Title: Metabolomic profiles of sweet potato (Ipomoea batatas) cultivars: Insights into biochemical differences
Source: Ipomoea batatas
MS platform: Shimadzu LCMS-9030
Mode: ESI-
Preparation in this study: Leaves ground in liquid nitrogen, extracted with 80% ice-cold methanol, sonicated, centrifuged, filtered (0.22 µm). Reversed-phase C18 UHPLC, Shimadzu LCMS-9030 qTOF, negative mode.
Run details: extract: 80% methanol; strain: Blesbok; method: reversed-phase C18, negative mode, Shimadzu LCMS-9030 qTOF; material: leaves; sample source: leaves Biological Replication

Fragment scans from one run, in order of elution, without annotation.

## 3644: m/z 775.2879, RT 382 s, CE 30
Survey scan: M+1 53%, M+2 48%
[208.9541,30], [387.1650,31], [649.2437,16], [739.2714,29], [775.2844,100]

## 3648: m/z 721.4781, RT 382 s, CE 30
[101.0239,4], [119.0345,4], [125.0241,4], [161.0451,4], [179.0560,5], [235.0825,12], [277.2175,52], [305.0888,4], [397.1358,100], [415.1463,40]

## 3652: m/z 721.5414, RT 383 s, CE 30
[101.0239,4], [125.0243,4], [161.0451,5], [179.0556,6], [235.0823,11], [277.2174,52], [397.1359,100], [415.1466,39]

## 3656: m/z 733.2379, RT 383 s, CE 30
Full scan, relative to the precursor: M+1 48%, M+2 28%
[586.1703,12], [601.1985,7], [614.2047,84], [687.2130,4], [687.2344,9], [688.2486,5], [689.2489,9], [733.2395,100]

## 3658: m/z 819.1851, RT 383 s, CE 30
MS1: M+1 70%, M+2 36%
[100.9329,62], [130.9438,100], [325.8415,12], [757.1472,14]

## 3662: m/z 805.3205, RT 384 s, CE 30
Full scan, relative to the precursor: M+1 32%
[116.9275,49], [128.9491,100], [130.9432,22]

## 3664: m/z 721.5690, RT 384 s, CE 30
[101.0241,4], [125.0242,5], [161.0454,5], [179.0560,6], [235.0823,11], [277.2173,57], [397.1356,100], [415.1466,42]

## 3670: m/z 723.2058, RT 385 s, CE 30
[101.0247,6], [113.0247,4], [119.0349,4], [125.0239,10], [143.0338,5], [161.0447,4], [179.0562,8], [235.0825,15], [236.0860,6], [237.0880,7], [277.2177,58], [278.2213,39], [279.2240,22], [397.1353,60], [398.1388,100], [398.2746,5], [399.1410,86], [415.1466,28], [416.1489,34], [417.1505,37], [677.3703,5], [723.2136,7]

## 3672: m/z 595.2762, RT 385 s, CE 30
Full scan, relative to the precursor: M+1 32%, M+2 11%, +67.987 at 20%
[113.0242,12], [249.0622,27], [277.2168,52], [527.2885,100]

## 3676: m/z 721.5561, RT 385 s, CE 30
[101.0240,4], [113.0240,4], [125.0240,4], [143.0347,4], [179.0559,5], [235.0825,12], [277.2173,51], [305.0884,4], [397.1357,100], [415.1463,39]

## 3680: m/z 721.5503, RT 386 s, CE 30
[125.0238,6], [143.0346,4], [161.0453,5], [179.0558,5], [235.0819,11], [277.2174,54], [287.0775,4], [305.0886,4], [397.1357,100], [415.1465,41]

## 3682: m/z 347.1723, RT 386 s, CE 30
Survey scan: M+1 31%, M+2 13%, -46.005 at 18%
[217.0729,100], [301.1660,61]

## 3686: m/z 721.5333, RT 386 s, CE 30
[125.0240,4], [161.0451,4], [179.0560,5], [235.0825,12], [277.2175,47], [397.1357,100], [415.1465,36]

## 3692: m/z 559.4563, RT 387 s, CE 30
[253.0928,11], [277.2173,100]

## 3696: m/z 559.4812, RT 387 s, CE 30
[253.0930,11], [277.2175,100]

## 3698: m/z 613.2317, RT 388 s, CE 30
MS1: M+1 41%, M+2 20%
[100.9325,74], [116.9283,100], [156.9584,32], [225.9604,16], [298.9876,35], [435.1837,48], [577.2058,47]

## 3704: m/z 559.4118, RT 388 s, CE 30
[253.0932,12], [277.2174,100]

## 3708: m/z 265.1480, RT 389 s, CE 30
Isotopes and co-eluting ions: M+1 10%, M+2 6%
[265.1500,100]

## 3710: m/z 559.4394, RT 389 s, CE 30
[253.0931,11], [277.2174,100]

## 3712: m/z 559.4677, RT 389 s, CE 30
[253.0931,11], [277.2175,100]

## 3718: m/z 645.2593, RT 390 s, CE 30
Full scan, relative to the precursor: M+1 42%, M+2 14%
[100.9331,99], [130.9430,100]

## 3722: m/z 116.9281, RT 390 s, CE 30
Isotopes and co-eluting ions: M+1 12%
[100.8751,20], [100.9248,100]

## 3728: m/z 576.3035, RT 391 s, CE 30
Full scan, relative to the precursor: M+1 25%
[225.0083,100]

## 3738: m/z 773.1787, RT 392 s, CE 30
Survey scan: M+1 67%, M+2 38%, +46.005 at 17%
[100.9331,60], [130.9442,100]

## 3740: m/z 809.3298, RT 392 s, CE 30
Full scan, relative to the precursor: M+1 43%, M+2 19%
[100.9334,39], [130.9437,100]

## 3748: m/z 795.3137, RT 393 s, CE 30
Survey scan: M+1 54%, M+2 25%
[116.9284,100]

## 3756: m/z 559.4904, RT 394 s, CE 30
[253.0930,12], [277.2175,100], [277.3286,4]

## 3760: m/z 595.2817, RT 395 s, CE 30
[188.0859,16], [249.0612,46], [277.2184,85], [405.7625,24], [527.2905,100]

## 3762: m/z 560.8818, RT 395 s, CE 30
[253.0941,8], [254.0964,7], [255.0979,14], [277.2171,100], [278.2216,69], [279.2232,88]

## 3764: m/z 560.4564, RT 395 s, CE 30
[253.0933,13], [254.0977,6], [277.2173,53], [278.2208,100]

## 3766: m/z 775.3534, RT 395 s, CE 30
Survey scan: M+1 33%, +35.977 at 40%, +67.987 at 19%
[100.9331,100], [130.9437,82]

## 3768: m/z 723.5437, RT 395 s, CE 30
[101.0238,4], [125.0242,5], [179.0561,5], [235.0822,11], [279.2337,51], [287.0772,5], [397.1361,100], [415.1463,37]

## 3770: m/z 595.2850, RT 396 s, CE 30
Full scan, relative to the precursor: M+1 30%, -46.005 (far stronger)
[249.0599,70], [277.2179,90], [527.2862,100]

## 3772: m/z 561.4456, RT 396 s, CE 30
[253.0925,11], [254.0970,15], [255.0978,16], [277.2170,93], [278.2212,88], [278.3106,4], [279.2240,100], [279.3167,6]

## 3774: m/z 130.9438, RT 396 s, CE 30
[100.9328,100]

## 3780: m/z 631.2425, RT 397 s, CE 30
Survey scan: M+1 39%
[116.9279,100]

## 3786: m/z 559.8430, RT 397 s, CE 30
[253.0930,10], [254.0958,5], [277.2177,79], [278.2210,100]

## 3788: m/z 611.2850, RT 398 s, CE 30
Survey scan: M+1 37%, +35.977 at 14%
[465.9931,100]

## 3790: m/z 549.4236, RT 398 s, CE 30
[277.2157,100]

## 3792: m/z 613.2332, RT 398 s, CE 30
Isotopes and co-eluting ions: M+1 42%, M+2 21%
[100.9331,66], [116.9281,100], [156.9592,21], [167.9521,17], [180.9589,8], [194.9399,14], [196.9556,12], [242.9625,13], [277.2139,25], [298.9877,18], [321.0872,5], [361.1535,12], [387.1631,27], [415.1594,18], [435.1842,43], [444.1636,11], [577.2184,11], [595.2258,10]
